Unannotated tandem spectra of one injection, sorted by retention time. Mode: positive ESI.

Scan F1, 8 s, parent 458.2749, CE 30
intense [>25%]: 88.1119; 89.9739; 167.8342; 343.2034; 356.4359

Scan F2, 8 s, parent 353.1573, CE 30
intense [>25%]: 98.0677; 121.1014; 123.0807; 353.1542

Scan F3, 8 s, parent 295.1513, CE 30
intense [>25%]: 94.9929; 121.1006; 123.0806; 164.9345; 295.1534

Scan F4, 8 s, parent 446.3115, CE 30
intense [>25%]: 88.1121; 102.1277; 133.2316

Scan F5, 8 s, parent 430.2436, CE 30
intense [>25%]: 59.0553; 60.1747; 61.7285; 88.1119; 126.3612; 137.0952

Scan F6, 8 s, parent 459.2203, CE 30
intense [>25%]: 59.0602; 88.1118; 123.0421; 344.1367

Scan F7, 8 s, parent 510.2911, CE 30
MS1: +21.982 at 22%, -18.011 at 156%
intense [>25%]: 99.0442; 102.1306; 137.1708; 207.9377

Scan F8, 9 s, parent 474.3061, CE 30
intense [>25%]: 62.1714; 64.8256; 81.9194; 88.1119; 286.2858

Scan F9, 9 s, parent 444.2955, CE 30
intense [>25%]: 55.9835; 88.1119; 97.0648; 249.7278; 258.0924; 266.3265

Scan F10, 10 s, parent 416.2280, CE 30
intense [>25%]: 76.6761; 85.3530; 88.1120; 101.0773 | moderate [5-25%]: 78.0395

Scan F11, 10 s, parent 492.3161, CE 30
intense [>25%]: 88.1119; 97.0649; 169.0865; 310.8149; 338.2489

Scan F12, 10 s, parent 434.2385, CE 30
intense [>25%]: 57.0336; 74.0964; 88.1121; 97.0646; 115.9101; 228.1977

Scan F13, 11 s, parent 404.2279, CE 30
intense [>25%]: 54.8566; 78.1384; 88.1120; 90.7942; 97.0645; 103.2996; 343.3820

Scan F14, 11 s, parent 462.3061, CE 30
intense [>25%]: 88.1122; 97.0645; 102.1271; 178.8952; 246.1208

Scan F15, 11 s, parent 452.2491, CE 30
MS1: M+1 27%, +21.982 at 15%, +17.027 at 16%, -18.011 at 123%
intense [>25%]: 56.0183; 97.0644; 103.0543; 140.9583; 347.1471

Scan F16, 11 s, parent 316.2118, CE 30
intense [>25%]: 88.1123; 97.0644; 102.0911; 111.0441; 123.0806; 248.2289; 316.2135

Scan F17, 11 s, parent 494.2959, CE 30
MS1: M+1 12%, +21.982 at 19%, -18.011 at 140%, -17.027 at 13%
intense [>25%]: 69.8947; 97.0649; 104.9071; 144.0194; 167.1407; 460.7726

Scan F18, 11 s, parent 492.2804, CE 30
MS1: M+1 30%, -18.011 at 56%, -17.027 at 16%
intense [>25%]: 74.0964; 88.1118; 141.9701; 334.0413; 363.1734

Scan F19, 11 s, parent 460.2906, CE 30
intense [>25%]: 82.1103; 88.1120; 97.0649; 102.1276; 181.8699; 196.1834; 271.3282; 361.9136

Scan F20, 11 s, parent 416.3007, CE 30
intense [>25%]: 57.8907; 59.0600; 88.1121; 97.0647; 102.1286; 113.0603; 233.1515

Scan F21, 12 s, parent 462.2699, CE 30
intense [>25%]: 53.0776; 88.1120; 97.0649; 99.0439; 102.1277; 113.0590

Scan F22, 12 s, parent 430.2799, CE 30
intense [>25%]: 88.1118; 146.6410; 226.8152; 347.9385

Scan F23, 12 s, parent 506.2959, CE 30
intense [>25%]: 85.1717; 88.1120; 88.2075; 123.0809; 131.1737; 172.3515

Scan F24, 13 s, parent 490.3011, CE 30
intense [>25%]: 74.0965; 88.1120; 99.0446; 190.8483; 194.8775; 260.2452; 421.1086

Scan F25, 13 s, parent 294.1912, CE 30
intense [>25%]: 52.4628; 53.9065; 68.4691; 77.7276; 97.0645; 123.0804

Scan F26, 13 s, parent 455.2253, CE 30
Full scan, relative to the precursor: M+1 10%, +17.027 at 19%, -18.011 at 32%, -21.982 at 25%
intense [>25%]: 59.0604; 129.0203; 234.8046; 289.8955; 295.1571; 347.0808

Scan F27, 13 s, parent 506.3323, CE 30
intense [>25%]: 88.1122; 97.0643; 99.0444; 246.7788

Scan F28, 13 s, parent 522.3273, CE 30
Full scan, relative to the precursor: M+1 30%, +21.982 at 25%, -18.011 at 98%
intense [>25%]: 88.1119; 97.0647; 100.8512; 107.8583; 113.0599; 212.8771; 407.0007

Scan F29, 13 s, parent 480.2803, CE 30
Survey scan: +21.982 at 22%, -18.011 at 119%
intense [>25%]: 51.9623; 88.9047; 118.9212; 123.0801; 178.0220; 186.1141; 188.9799; 358.1937; 363.0593

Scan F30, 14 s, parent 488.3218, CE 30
intense [>25%]: 87.2098; 88.1120; 129.9896; 151.4969; 156.5065; 441.4965

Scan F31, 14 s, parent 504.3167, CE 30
intense [>25%]: 88.1121; 99.0444; 104.1059; 108.9625; 352.2450; 441.5018; 484.8858; 493.4600

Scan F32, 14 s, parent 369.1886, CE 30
intense [>25%]: 99.0447; 123.1159; 209.0795; 253.9006; 330.7465

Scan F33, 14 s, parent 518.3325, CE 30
intense [>25%]: 80.5230; 88.1122; 135.2632; 265.8413

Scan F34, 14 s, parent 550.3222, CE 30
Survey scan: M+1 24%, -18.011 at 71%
intense [>25%]: 120.0011; 132.1766; 139.0633; 200.8033

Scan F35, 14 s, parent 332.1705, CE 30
intense [>25%]: 88.1122; 101.0597; 163.9382; 169.0860; 242.8503

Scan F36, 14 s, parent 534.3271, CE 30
intense [>25%]: 59.0602; 88.1122; 94.9831; 458.5138

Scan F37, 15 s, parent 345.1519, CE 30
intense [>25%]: 81.0694; 123.0414; 135.0175; 177.9052

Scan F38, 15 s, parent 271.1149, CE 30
intense [>25%]: 64.6256; 71.8266; 113.0600; 124.2300; 129.7853; 197.0795; 211.5076; 217.5489

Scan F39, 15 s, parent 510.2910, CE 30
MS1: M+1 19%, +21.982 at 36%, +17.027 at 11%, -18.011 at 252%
intense [>25%]: 60.1526; 74.8823; 213.7339; 307.0834

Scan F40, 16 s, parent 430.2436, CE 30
intense [>25%]: 55.7482; 60.2038; 78.7236; 88.1121; 98.1410; 109.8078; 197.7507

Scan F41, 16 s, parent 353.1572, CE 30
intense [>25%]: 99.0450; 123.0805; 138.0419; 265.1405; 353.1541

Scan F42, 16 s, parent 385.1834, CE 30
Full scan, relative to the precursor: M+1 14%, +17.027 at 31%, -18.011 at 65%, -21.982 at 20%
intense [>25%]: 59.0505; 88.1118; 121.8978; 123.0416; 160.1201; 255.1202; 376.2556; 385.1846

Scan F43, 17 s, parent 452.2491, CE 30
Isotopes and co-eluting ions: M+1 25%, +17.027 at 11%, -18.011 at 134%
intense [>25%]: 68.6437; 73.4240; 84.5833; 88.1119; 196.1466; 279.6180; 450.3917

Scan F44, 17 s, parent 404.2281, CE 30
intense [>25%]: 60.0022; 88.1120; 97.0647; 102.1284; 160.2016

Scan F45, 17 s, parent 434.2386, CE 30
intense [>25%]: 78.3553; 88.1117; 90.5804; 99.0443; 105.6408

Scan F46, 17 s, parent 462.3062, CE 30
intense [>25%]: 59.0606; 66.9191; 88.1122; 97.0646; 101.0597; 102.1284; 122.9512; 147.8099; 352.1662; 402.2708; 441.9207

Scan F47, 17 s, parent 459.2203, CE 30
intense [>25%]: 59.0603; 82.9305; 100.8561; 123.0416; 184.9835; 207.9953

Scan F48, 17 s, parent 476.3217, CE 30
intense [>25%]: 59.0602; 68.9094; 88.1119; 97.0646; 99.0444; 129.8775; 137.0168; 143.1367

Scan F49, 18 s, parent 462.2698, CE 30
intense [>25%]: 56.3568; 84.0341; 88.1122; 97.0650; 123.2591; 170.5320

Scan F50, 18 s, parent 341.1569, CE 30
intense [>25%]: 97.0647; 209.0761; 280.1196; 341.1526

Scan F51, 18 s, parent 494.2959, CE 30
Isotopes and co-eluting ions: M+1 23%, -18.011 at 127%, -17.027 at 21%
intense [>25%]: 93.3958; 108.8588; 123.0791; 123.7380; 356.3530

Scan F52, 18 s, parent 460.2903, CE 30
intense [>25%]: 59.0734; 88.1118; 97.0646; 99.0445; 102.1273; 123.0806; 249.7193

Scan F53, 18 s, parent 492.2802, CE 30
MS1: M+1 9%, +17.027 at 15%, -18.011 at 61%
intense [>25%]: 54.0809; 59.0605; 61.9367; 99.0437; 123.0804; 179.0427; 259.2387

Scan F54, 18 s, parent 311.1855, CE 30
intense [>25%]: 58.9548; 69.0699; 109.1005; 123.0805

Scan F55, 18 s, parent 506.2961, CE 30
intense [>25%]: 88.1120; 99.0441; 111.0800; 123.0808; 295.3257

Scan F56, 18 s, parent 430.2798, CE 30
intense [>25%]: 88.1120; 102.1274; 130.8228; 398.3015

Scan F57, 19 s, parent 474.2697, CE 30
intense [>25%]: 88.1121; 102.1271; 136.0467; 205.2214; 233.7510; 405.9690

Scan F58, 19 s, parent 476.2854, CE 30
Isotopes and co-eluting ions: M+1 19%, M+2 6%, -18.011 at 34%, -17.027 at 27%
intense [>25%]: 66.0245; 88.1118; 95.0283; 143.9441; 163.8059; 443.7560

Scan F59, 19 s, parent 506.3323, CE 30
intense [>25%]: 85.0010; 88.1120; 113.0597; 223.0887; 290.9157; 410.2414

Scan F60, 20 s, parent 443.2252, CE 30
intense [>25%]: 63.0603; 88.1115; 134.9124; 347.3151; 357.1514

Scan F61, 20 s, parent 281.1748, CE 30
intense [>25%]: 104.9923 | moderate [5-25%]: 56.9392; 101.0846; 123.0799

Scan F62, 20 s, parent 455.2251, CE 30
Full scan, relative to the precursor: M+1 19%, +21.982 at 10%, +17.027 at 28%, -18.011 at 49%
intense [>25%]: 59.0604; 59.4387; 59.7514; 68.7757; 93.7921; 209.4024; 364.9696

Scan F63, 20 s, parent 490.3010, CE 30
intense [>25%]: 88.1119; 97.0649; 99.0435; 113.0593; 331.6667; 398.8547

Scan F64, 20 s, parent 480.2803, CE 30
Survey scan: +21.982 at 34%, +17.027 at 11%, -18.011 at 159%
intense [>25%]: 64.5359; 75.8474; 76.4297; 217.9669

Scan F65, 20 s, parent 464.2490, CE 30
intense [>25%]: 88.1118; 97.0649; 99.0438; 110.1078; 135.1593

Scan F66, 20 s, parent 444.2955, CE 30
intense [>25%]: 82.5855; 88.1119; 198.7762; 207.1165

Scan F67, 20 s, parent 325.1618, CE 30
intense [>25%]: 63.0830; 169.0854; 251.7221; 325.1624

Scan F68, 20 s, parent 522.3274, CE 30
intense [>25%]: 73.2523; 78.5926; 328.0452; 355.6975; 399.8998

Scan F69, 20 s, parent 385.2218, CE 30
intense [>25%]: 59.8621; 67.8621; 81.1924; 97.0645; 123.0416; 172.9886

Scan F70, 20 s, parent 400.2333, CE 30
intense [>25%]: 88.1121; 102.1267; 253.0886; 309.2458

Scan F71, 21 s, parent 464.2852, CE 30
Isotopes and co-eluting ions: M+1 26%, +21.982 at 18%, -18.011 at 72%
intense [>25%]: 60.8041; 66.4163; 88.1118; 155.6140; 174.7324; 178.7971; 376.6935

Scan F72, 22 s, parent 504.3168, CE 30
intense [>25%]: 57.0844; 88.1120; 102.1280; 297.2569

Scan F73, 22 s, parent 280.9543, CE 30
intense [>25%]: 104.9921 | moderate [5-25%]: 59.9783; 99.8973

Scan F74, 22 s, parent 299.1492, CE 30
intense [>25%]: 53.9645; 111.0442; 258.0284; 299.1464

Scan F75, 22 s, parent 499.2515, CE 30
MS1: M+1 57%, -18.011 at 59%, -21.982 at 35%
intense [>25%]: 160.1147; 165.8179; 237.9504; 335.9019; 429.1551

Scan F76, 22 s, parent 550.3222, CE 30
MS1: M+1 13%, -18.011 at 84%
intense [>25%]: 62.0341; 63.8918; 67.4966

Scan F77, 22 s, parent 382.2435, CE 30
intense [>25%]: 64.9216; 70.0699; 112.1369; 305.9131; 337.8860

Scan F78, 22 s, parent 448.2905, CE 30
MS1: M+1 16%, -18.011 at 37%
intense [>25%]: 88.1120; 97.0649 | moderate [5-25%]: 81.0136; 169.0867

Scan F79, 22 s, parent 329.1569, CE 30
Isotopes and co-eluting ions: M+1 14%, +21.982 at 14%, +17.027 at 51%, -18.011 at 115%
intense [>25%]: 106.1422; 137.0582; 255.1219; 329.1586

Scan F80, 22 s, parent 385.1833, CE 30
intense [>25%]: 97.0648; 107.8584; 109.0651; 123.0421; 123.0814; 255.1230

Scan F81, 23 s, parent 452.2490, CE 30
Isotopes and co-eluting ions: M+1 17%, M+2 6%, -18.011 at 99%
intense [>25%]: 63.7700; 69.7536; 79.6375; 99.0436; 108.4827; 159.5013; 256.6487; 384.5288

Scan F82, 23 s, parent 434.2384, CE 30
intense [>25%]: 74.0964; 88.1118; 97.0642; 113.1079; 142.9442

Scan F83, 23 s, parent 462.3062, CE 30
intense [>25%]: 53.9974; 55.9548; 66.0056; 88.1120; 97.0648; 100.1121; 139.9598; 157.0867; 206.9957

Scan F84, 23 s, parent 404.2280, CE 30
intense [>25%]: 88.1123 | moderate [5-25%]: 67.4377; 91.4245; 109.0639

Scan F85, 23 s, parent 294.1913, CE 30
intense [>25%]: 62.7677; 155.5181; 166.1122; 223.7963; 280.9079

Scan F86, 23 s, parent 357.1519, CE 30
intense [>25%]: 57.6945; 59.0604; 62.2793; 68.5304; 69.4586; 102.1550; 196.2595; 209.0775; 310.2279

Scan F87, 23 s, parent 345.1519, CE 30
intense [>25%]: 56.1044; 59.0605; 65.8310; 66.7063; 67.3015; 69.4149; 73.3829; 88.1119; 191.6097; 261.5754; 287.8531

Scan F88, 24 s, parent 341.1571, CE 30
intense [>25%]: 113.0592; 209.0783; 226.9490; 271.7987; 292.8579; 341.1554

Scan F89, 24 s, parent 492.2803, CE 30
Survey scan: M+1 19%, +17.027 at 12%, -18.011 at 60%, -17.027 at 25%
intense [>25%]: 53.0405; 59.0602; 88.1119; 97.0648; 99.0441; 123.0799; 137.0576; 303.9447; 307.2338; 363.1724; 456.8050

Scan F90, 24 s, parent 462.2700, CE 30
intense [>25%]: 88.1118; 97.0648; 99.0448; 102.1277; 123.0805; 231.7765; 361.9593

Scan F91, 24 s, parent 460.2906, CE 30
intense [>25%]: 58.0800; 88.1122; 91.0283; 107.0194; 217.2464; 373.8357

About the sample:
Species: Caenorhabditis elegans
Instrument: Thermo Orbitrap ID-X Tribrid
Time: day 1 adult
Genotype: osm-8(dr170) mutant
Method: positive mode lipidomics, C18
Material: whole worms (day 1 adults)
Medium: NGM plates with OP50, 51 mM NaCl
Run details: sample source: C.Elegans tissue
Title: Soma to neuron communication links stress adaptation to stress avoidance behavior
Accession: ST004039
